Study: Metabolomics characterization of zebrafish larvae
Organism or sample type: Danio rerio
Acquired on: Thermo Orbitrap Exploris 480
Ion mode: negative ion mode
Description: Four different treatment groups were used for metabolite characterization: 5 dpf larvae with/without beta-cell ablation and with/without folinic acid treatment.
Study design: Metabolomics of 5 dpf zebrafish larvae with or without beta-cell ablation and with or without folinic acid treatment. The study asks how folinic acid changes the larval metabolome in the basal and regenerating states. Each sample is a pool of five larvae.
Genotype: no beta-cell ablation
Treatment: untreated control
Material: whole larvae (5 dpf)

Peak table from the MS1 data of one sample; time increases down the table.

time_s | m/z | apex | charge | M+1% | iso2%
664 | 226.996 | 8.1e4 | - | - | -
665 | 202.091 | 5.8e4 | - | - | -
665 | 113.024 | 5.2e4 | - | - | -
666 | 103.042 | 8.9e4 | - | - | -
666 | 173.004 | 5.7e4 | - | - | -
666 | 130.087 | 5.5e4 | - | - | -
666 | 129.019 | 5.2e4 | - | - | -
666 | 185.028 | 4.7e5 | - | - | -
667 | 208.935 | 3.6e5 | - | - | -
667 | 277.060 | 5.7e4 | - | - | -
669 | 101.024 | 1.8e5 | - | - | -
670 | 112.986 | 4.0e5 | - | - | -
670 | 286.912 | 9.8e4 | - | - | -
670 | 313.239 | 6.2e4 | - | - | -
670 | 156.912 | 6.0e4 | - | - | -
675 | 202.090 | 5.6e4 | - | - | -
676 | 273.883 | 1.9e5 | - | - | -
676 | 157.123 | 7.5e4 | - | - | -
677 | 121.029 | 3.8e5 | - | - | -
677 | 94.981 | 2.2e5 | - | - | -
678 | 234.958 | 5.2e4 | - | - | -
678 | 135.042 | 5.2e4 | - | - | -
679 | 196.903 | 2.1e5 | - | - | -
679 | 146.025 | 5.9e4 | - | - | -
679 | 270.889 | 5.7e4 | - | - | -
680 | 210.932 | 1.5e5 | - | - | -
680 | 279.039 | 7.7e4 | - | - | -
681 | 126.965 | 3.3e5 | - | - | -
681 | 328.045 | 5.8e4 | - | - | -
684 | 157.087 | 1.0e5 | - | - | -
685 | 112.986 | 4.4e5 | - | - | -
686 | 89.024 | 1.7e5 | - | - | -
686 | 350.861 | 1.1e5 | 1 | 28 | -
686 | 150.042 | 6.5e4 | - | - | -
691 | 126.965 | 4.1e5 | - | - | -
691 | 114.934 | 8.6e4 | - | - | -
691 | 202.090 | 5.5e4 | - | - | -
691 | 244.985 | 5.4e4 | - | - | -
693 | 117.929 | 1.7e5 | - | - | -
695 | 94.981 | 2.1e5 | - | - | -
696 | 120.032 | 2.0e5 | - | - | -
697 | 96.970 | 4.9e5 | - | - | -
700 | 102.020 | 9.9e4 | - | - | -
701 | 96.970 | 4.5e5 | - | - | -
701 | 202.091 | 5.4e4 | - | - | -
703 | 165.023 | 5.3e4 | - | - | -
703 | 85.004 | 5.4e5 | - | - | -
703 | 103.042 | 8.3e4 | - | - | -
706 | 112.986 | 3.9e5 | - | - | -
707 | 85.005 | 4.5e5 | - | - | -
708 | 227.202 | 7.4e4 | - | - | -
709 | 237.952 | 1.2e5 | - | - | -
709 | 202.091 | 5.7e4 | - | - | -
711 | 192.911 | 1.9e5 | - | - | -
711 | 89.024 | 1.7e5 | - | - | -
711 | 284.920 | 7.0e4 | - | - | -
711 | 71.014 | 5.5e4 | - | - | -
712 | 117.929 | 1.5e5 | - | - | -
713 | 182.989 | 1.3e5 | - | - | -
715 | 94.981 | 1.9e5 | - | - | -
716 | 87.009 | 1.1e5 | - | - | -
718 | 96.970 | 3.9e5 | - | - | -
719 | 126.965 | 4.8e5 | - | - | -
719 | 112.986 | 4.2e5 | - | - | -
720 | 274.880 | 1.2e5 | - | - | -
720 | 171.103 | 8.5e4 | - | - | -
721 | 104.043 | 2.1e5 | - | - | -
721 | 89.024 | 1.6e5 | - | - | -
721 | 97.041 | 1.1e5 | - | - | -
721 | 98.972 | 9.9e4 | - | - | -
721 | 111.020 | 7.2e4 | - | - | -
721 | 151.040 | 6.9e4 | - | - | -
726 | 88.988 | 7.2e4 | - | - | -
726 | 202.091 | 6.1e4 | - | - | -
726 | 147.959 | 1.9e5 | - | - | -
726 | 147.030 | 1.5e5 | - | - | -
727 | 126.965 | 4.6e5 | - | - | -
727 | 120.032 | 2.6e5 | - | - | -
727 | 89.024 | 1.6e5 | - | - | -
727 | 202.066 | 5.6e4 | - | - | -
728 | 196.054 | 5.2e4 | - | - | -
729 | 98.972 | 1.4e5 | - | - | -
731 | 185.043 | 7.8e4 | - | - | -
732 | 143.916 | 2.9e5 | - | - | -
732 | 99.926 | 5.1e4 | - | - | -
732 | 118.016 | 5.1e4 | - | - | -
733 | 96.970 | 5.7e5 | - | - | -
733 | 112.986 | 3.7e5 | - | - | -
733 | 223.020 | 1.0e5 | - | - | -
735 | 184.010 | 2.0e5 | - | - | -
736 | 75.009 | 8.7e4 | - | - | -
738 | 105.019 | 1.6e5 | - | - | -
738 | 126.965 | 4.1e5 | - | - | -
738 | 202.091 | 5.6e4 | - | - | -
739 | 169.995 | 5.2e4 | - | - | -
741 | 187.010 | 1.4e5 | - | - | -
741 | 95.025 | 6.6e4 | - | - | -
741 | 174.992 | 5.2e4 | - | - | -
743 | 112.986 | 3.5e5 | - | - | -
743 | 185.963 | 1.8e5 | - | - | -
746 | 96.970 | 5.0e5 | - | - | -
746 | 104.043 | 2.3e5 | - | - | -
747 | 126.965 | 4.5e5 | - | - | -
747 | 201.026 | 4.3e5 | - | - | -
749 | 176.936 | 1.5e5 | - | - | -
749 | 203.023 | 6.7e4 | - | - | -
750 | 164.895 | 2.1e5 | - | - | -
750 | 89.024 | 1.7e5 | - | - | -
752 | 162.982 | 7.7e4 | - | - | -
752 | 102.020 | 6.1e4 | - | - | -
752 | 202.026 | 5.8e4 | - | - | -
752 | 305.023 | 7.0e4 | - | - | -
752 | 316.847 | 6.9e4 | - | - | -
752 | 188.972 | 5.7e4 | - | - | -
753 | 96.970 | 4.9e5 | - | - | -
753 | 239.871 | 4.8e5 | - | - | -
753 | 242.873 | 4.6e5 | - | - | -
753 | 236.870 | 4.6e5 | - | - | -
753 | 159.894 | 3.5e5 | - | - | -
753 | 160.893 | 3.4e5 | - | - | -
753 | 202.987 | 3.2e5 | - | - | -
753 | 156.895 | 3.0e5 | - | - | -
753 | 161.894 | 2.0e5 | - | - | -
754 | 202.091 | 6.2e4 | - | - | -
755 | 204.904 | 6.9e4 | - | - | -
755 | 162.893 | 5.1e5 | - | - | -
755 | 158.893 | 2.0e5 | - | - | -
757 | 89.024 | 1.6e5 | - | - | -
757 | 232.975 | 6.5e4 | - | - | -
757 | 215.960 | 5.4e4 | - | - | -
758 | 112.986 | 3.4e5 | - | - | -
759 | 96.970 | 4.1e5 | - | - | -
759 | 315.849 | 6.5e4 | - | - | -
760 | 318.848 | 8.6e4 | - | - | -
760 | 312.849 | 5.6e4 | - | - | -
760 | 99.926 | 5.1e4 | - | - | -
761 | 143.071 | 5.9e4 | - | - | -
762 | 202.091 | 5.5e4 | - | - | -
765 | 299.006 | 5.8e4 | - | - | -
766 | 104.043 | 2.1e5 | - | - | -
766 | 273.891 | 1.7e5 | - | - | -
766 | 135.045 | 8.1e4 | - | - | -
766 | 151.040 | 5.9e4 | - | - | -
767 | 89.024 | 1.8e5 | - | - | -
767 | 340.796 | 5.6e4 | - | - | -
767 | 234.976 | 5.5e4 | - | - | -
769 | 210.901 | 9.3e4 | - | - | -
769 | 174.934 | 6.6e4 | - | - | -
770 | 95.025 | 7.7e4 | - | - | -
771 | 283.264 | 1.3e5 | - | - | -
771 | 241.870 | 6.7e4 | - | - | -
772 | 105.019 | 1.3e5 | - | - | -
773 | 117.929 | 1.2e5 | - | - | -
775 | 96.970 | 4.6e5 | - | - | -
775 | 112.986 | 3.4e5 | - | - | -
776 | 158.939 | 4.0e5 | - | - | -
776 | 134.895 | 1.9e5 | - | - | -
776 | 136.892 | 7.2e4 | - | - | -
776 | 315.938 | 6.0e4 | - | - | -
776 | 115.040 | 1.4e5 | - | - | -
778 | 91.004 | 1.6e5 | - | - | -
779 | 85.004 | 2.7e5 | - | - | -
792 | 202.091 | 5.6e4 | - | - | -
796 | 126.965 | 3.4e5 | - | - | -
796 | 80.002 | 5.2e4 | - | - | -
797 | 202.069 | 5.8e4 | - | - | -
801 | 126.965 | 2.9e5 | - | - | -
801 | 147.959 | 1.1e5 | - | - | -
811 | 126.965 | 3.1e5 | - | - | -
811 | 93.021 | 8.9e4 | - | - | -
811 | 202.089 | 5.7e4 | - | - | -
816 | 93.021 | 8.4e4 | - | - | -
822 | 93.021 | 7.9e4 | - | - | -
831 | 126.965 | 3.4e5 | - | - | -
831 | 147.959 | 1.2e5 | - | - | -
831 | 93.021 | 9.3e4 | - | - | -
831 | 80.002 | 6.6e4 | - | - | -
836 | 126.965 | 3.6e5 | - | - | -
836 | 93.021 | 1.0e5 | - | - | -
841 | 80.002 | 5.9e4 | - | - | -
842 | 126.965 | 3.1e5 | - | - | -
846 | 93.021 | 1.1e5 | 1 | 3 | -
851 | 126.965 | 3.7e5 | - | - | -
861 | 120.032 | 2.5e5 | - | - | -
861 | 93.021 | 9.7e4 | - | - | -
863 | 80.002 | 5.1e4 | - | - | -
872 | 202.069 | 6.2e4 | - | - | -
876 | 126.965 | 3.0e5 | - | - | -
876 | 120.032 | 2.6e5 | - | - | -
876 | 202.091 | 6.4e4 | - | - | -
876 | 80.002 | 6.2e4 | - | - | -
881 | 126.965 | 3.3e5 | - | - | -
883 | 93.021 | 7.9e4 | - | - | -
889 | 126.965 | 3.0e5 | - | - | -
900 | 93.021 | 8.6e4 | - | - | -
901 | 126.965 | 3.5e5 | - | - | -
901 | 120.032 | 2.5e5 | - | - | -
901 | 202.089 | 6.9e4 | - | - | -
901 | 80.002 | 5.3e4 | - | - | -
906 | 93.021 | 8.6e4 | - | - | -
